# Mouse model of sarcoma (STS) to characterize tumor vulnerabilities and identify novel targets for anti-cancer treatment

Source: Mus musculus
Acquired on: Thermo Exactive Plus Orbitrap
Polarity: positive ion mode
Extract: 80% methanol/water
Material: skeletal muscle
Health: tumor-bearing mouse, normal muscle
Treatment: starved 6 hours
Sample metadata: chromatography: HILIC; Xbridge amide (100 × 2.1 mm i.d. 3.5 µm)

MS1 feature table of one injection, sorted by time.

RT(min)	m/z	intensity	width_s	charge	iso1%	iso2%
3.37	457.277	3.1e4	14	-	-	-
3.37	345.204	2.8e4	28	-	-	-
3.37	99.092	2.5e4	37	-	-	-
3.37	663.366	2.4e4	16	-	-	-
3.37	723.542	2.2e4	18	-	-	-
3.39	147.077	6.3e4	14	-	-	-
3.39	174.128	3.8e4	36	-	-	-
3.39	270.124	3.8e4	13	-	-	-
3.39	237.124	3.6e4	12	-	-	-
3.39	402.243	2.3e4	13	-	-	-
3.39	148.097	2.2e4	14	-	-	-
3.39	105.110	2.2e4	19	-	-	-
3.41	384.275	4.2e5	10	1	23	-
3.41	717.554	6.5e4	17	1	50	-
3.41	130.086	5.2e4	22	-	-	-
3.41	274.177	3.0e4	23	-	-	-
3.41	647.393	2.1e4	11	-	-	-
3.43	512.335	1.2e5	8	1	23	-
3.43	670.468	9.1e4	16	1	49	-
3.43	402.206	5.2e4	22	-	-	-
3.43	838.538	4.2e4	26	1	69	-
3.45	855.573	9.7e4	26	-	-	-
3.45	477.297	2.1e4	21	-	-	-
3.47	132.102	6.8e4	29	-	-	-
3.47	92.285	3.9e4	7	-	-	-
3.49	150.059	6.9e4	18	-	-	-
3.49	134.027	4.7e4	33	-	-	-
3.51	592.471	4.2e4	21	-	-	-
3.51	463.426	3.0e4	21	-	-	-
3.51	96.922	2.4e4	15	-	-	-
3.51	880.585	2.3e4	22	-	-	-
3.51	310.202	2.2e4	20	-	-	-
3.53	231.171	2.5e5	11	1	15	-
3.53	161.092	1.8e5	16	-	-	-
3.53	89.394	1.4e5	18	-	-	-
3.53	86.060	1.4e5	22	-	-	-
3.53	239.106	1.1e5	14	-	-	-
3.53	763.510	9.4e4	27	-	-	-
3.53	89.506	5.7e4	23	-	-	-
3.53	475.205	5.5e4	23	1	41	-
